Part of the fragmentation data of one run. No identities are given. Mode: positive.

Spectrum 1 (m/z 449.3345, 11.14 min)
# m/e	Intensity
59.0650	642
88.1127	137
102.1246	51
102.1379	51
142.0603	40
366.2012	48
387.0780	66
449.3307	999

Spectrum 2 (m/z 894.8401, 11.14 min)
# m/e	Intensity
184.0709	6
495.4392	9
509.4542	10
523.4694	38
549.5476	13
551.5068	41
551.5386	7
565.5110	14
575.4900	11
578.5236	7
579.5306	86
579.5833	9
593.5502	89
594.5920	30
595.5653	9
597.4915	22
599.5071	9
599.5261	6
607.5686	136
619.5858	6
620.5972	8
621.4748	15
621.5872	182
635.6044	16
635.6263	8
649.6095	49
807.5678	21
809.5918	7
809.6235	13
829.6666	12
877.7005	10
877.7436	7
877.8439	18
892.0164	11
894.8413	999

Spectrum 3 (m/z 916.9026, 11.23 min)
# m/e	Intensity
575.5002	25
593.5851	43
601.5168	212
615.5707	28
617.5864	605
619.6014	999
643.5985	166
645.6208	25
899.8386	235

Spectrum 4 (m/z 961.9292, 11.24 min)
# m/e	Intensity
575.5039	57
576.5046	97
577.5176	168
578.5221	253
603.5347	207
604.5373	368
605.5508	68
606.5508	112
631.5634	34
632.5673	73
633.5820	39
634.5847	93
659.5970	82
660.6006	208
661.6119	466
662.6161	999
663.6288	67
664.6313	159
687.6281	143
688.6310	356
690.6470	35
944.8685	85
958.8304	29

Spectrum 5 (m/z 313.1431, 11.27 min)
# m/e	Intensity
65.0421	44
91.0555	899
105.0278	30
149.0231	999
187.0286	72
205.0809	190
205.0935	148
212.1304	28
222.1298	28
239.0742	78
259.9429	41
269.0335	45
296.1924	109
313.1456	563

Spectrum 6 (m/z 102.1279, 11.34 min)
# m/e	Intensity
57.0724	16
58.0685	139
59.9011	13
60.0480	522
60.0845	376
72.0822	25
74.0980	93
102.1298	999

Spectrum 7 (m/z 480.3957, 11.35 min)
# m/e	Intensity
88.1132	999
89.1174	354
90.1226	68
384.9922	63
480.3962	765

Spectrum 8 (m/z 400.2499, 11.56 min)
# m/e	Intensity
74.1007	26
88.1133	999
102.1293	96
244.9230	38
271.1519	103
278.0809	24
280.0532	32
337.1842	35
339.9586	77
339.9813	53
383.2791	123
400.2492	472

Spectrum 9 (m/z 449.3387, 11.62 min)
# m/e	Intensity
59.0632	349
88.1149	29
102.1302	19
328.9471	8
328.9983	8
345.1382	8
366.2124	23
377.1974	8
389.1411	17
389.2604	15
449.3409	999

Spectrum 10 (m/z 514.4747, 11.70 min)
# m/e	Intensity
59.0628	27
88.1132	999
89.0637	20
102.1309	72
116.1432	37
132.1385	32
133.0887	22
134.0927	23
240.9570	20
301.1448	30
327.2155	23
329.2007	74
329.2121	39
409.3417	26
413.2664	663
427.2963	71
429.3293	27
454.1442	28
454.1683	28
461.4038	28
479.3951	38
496.3412	48
497.3850	43
497.4158	58
497.4502	29

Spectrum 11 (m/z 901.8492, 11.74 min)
# m/e	Intensity
576.5073	27
599.4977	84
600.4998	142
601.4993	73
601.5154	262
602.5226	999
603.5246	451
604.5398	513
621.4888	38
884.7439	34
884.7864	219
884.8088	49
884.8803	57
898.9866	38

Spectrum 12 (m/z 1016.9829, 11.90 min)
# m/e	Intensity
575.5042	385
603.5350	804
631.5649	72
687.6292	59
715.6605	521
717.6755	715
719.6912	999
743.6925	376
745.7105	50
999.9338	46
1000.0773	95

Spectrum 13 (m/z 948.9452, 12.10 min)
# m/e	Intensity
577.5190	158
603.5370	68
605.5489	79
619.6015	63
621.6149	43
647.6312	229
649.5123	28
649.6476	999
675.6635	867
677.6802	56
931.9034	165
948.9310	954

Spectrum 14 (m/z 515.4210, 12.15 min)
# m/e	Intensity
55.0194	9
55.0258	9
88.1135	170
89.1189	14
102.1280	87
115.0218	20
125.1097	15
143.0159	175
161.0314	19
329.2152	193
347.2310	5
348.3300	8
413.2654	21
414.2708	60
437.2117	87
455.2226	163
455.2720	9
515.4169	999

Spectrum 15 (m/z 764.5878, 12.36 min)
# m/e	Intensity
88.1140	27
102.1283	428
184.0732	44
579.5344	999
623.4999	56

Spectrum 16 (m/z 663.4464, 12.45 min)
# m/e	Intensity
88.1137	15
102.1287	21
383.1413	10
439.2031	77
495.2661	287
525.8884	12
551.3262	239
562.4050	60
576.4171	101
607.3902	296
663.4520	999

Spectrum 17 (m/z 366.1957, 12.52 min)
# m/e	Intensity
88.1130	420
201.0480	131
279.0937	999
286.8914	25

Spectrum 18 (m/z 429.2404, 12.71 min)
# m/e	Intensity
88.1137	46
102.1273	40
103.1323	13
165.0881	24
308.9591	33
368.9155	25
368.9619	22
371.1541	8
371.1701	33
383.3307	17
384.9574	8
429.2395	999

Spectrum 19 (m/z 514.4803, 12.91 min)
# m/e	Intensity
88.1135	999
102.1301	52
301.1402	28
328.2092	29
413.2655	613
514.4827	998

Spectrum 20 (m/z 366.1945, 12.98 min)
# m/e	Intensity
88.1131	411
201.0482	125
279.0939	999
366.1987	313

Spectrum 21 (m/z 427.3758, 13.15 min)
# m/e	Intensity
88.1134	443
102.1293	134
105.0281	62
121.1007	53
139.1115	86
149.0250	44
185.1178	691
262.9831	196
289.9345	41
315.2523	64
340.1862	111
340.2474	89
344.9833	258
345.2382	45
367.0491	23
367.0688	69
367.1005	23
367.2019	162
367.2303	23
427.3719	999

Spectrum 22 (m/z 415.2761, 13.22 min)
# m/e	Intensity
88.1135	110
89.1164	33
102.1284	35
103.1314	16
267.1301	5
295.1900	21
303.1433	21
336.9922	7
354.9434	24
354.9666	12
355.1076	18
355.1395	9
357.1509	19
379.9187	13
415.2727	999

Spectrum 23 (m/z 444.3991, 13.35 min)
# m/e	Intensity
88.1136	165
102.1292	220
116.1444	22
121.0645	68
121.1033	48
132.1403	25
133.0860	84
139.1113	69
165.0908	64
185.1173	598
203.1254	21
209.1149	50
233.1879	64
277.2159	79
297.2384	69
315.1807	585
315.2545	172
409.3596	30
427.3044	878
427.3788	999
444.4030	262

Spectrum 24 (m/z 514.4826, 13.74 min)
# m/e	Intensity
88.1137	999
102.1281	75
116.1439	23
133.0865	28
328.2038	34
413.2628	590
429.2455	26
497.3316	28
514.4807	945

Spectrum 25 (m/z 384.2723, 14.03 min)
# m/e	Intensity
59.0549	28
73.0311	31
81.0734	16
88.1133	405
102.1304	104
107.9671	19
121.0662	27
149.0591	22
163.1108	50
165.0924	35
193.0840	80
219.1784	18
227.1290	123
238.9323	37
241.0429	19
255.1219	337
263.9375	20
263.9880	20
288.9272	133
297.2019	31
297.2299	151
323.9078	43
323.9376	109
323.9535	71
323.9979	217
324.2267	87
343.1347	22
367.2733	185
384.2747	999

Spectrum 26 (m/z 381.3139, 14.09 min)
# m/e	Intensity
84.0838	101
88.1139	626
102.1290	999
103.1319	273
127.0875	32
143.1551	34
169.1005	50
195.1229	54
252.1702	91
260.9582	674
260.9858	101
277.0021	48
279.0934	209
280.0980	579
280.1711	40
280.2005	273
294.1797	165
298.1761	149
299.0117	116
320.9488	430
320.9954	69
321.0318	34
321.0571	86
321.1279	34
321.1507	34
339.2068	35
363.0019	165

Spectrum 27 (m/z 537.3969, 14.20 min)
# m/e	Intensity
147.0652	8
281.0510	34
282.0516	27
327.9652	7
416.0343	15
450.2852	8
459.2061	12
477.1996	9
504.1070	18
520.1334	14
520.1517	17
537.3937	999

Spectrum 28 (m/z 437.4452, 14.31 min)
# m/e	Intensity
59.0623	42
88.1137	999
89.1189	24
102.1263	69
149.0240	172
150.0284	86
167.0342	43
256.9646	83
350.2233	53
350.3425	220
368.2126	72
377.1400	36
377.2050	447
377.2370	73
392.2848	74
420.3239	48
437.4473	889

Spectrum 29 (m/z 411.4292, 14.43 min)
# m/e	Intensity
59.0653	51
88.1134	999
89.1162	29
102.1287	151
127.0854	38
132.1407	77
149.0239	74
150.0281	63
151.0295	75
152.0319	38
265.1477	50
310.1743	279
324.1764	88
324.1928	153
324.2176	22
324.3246	99
329.2451	309
351.1180	46
351.1803	103
351.2220	80
351.2299	57
352.2331	23
394.2414	109
394.2935	145
394.3232	24
411.4287	432

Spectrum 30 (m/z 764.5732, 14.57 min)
# m/e	Intensity
102.1285	101
579.5352	237
623.5033	6
764.5712	999

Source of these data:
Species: Mus musculus
Health: diabetic
Enos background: +/+
Genotype: db/db
Material: plasma
Study: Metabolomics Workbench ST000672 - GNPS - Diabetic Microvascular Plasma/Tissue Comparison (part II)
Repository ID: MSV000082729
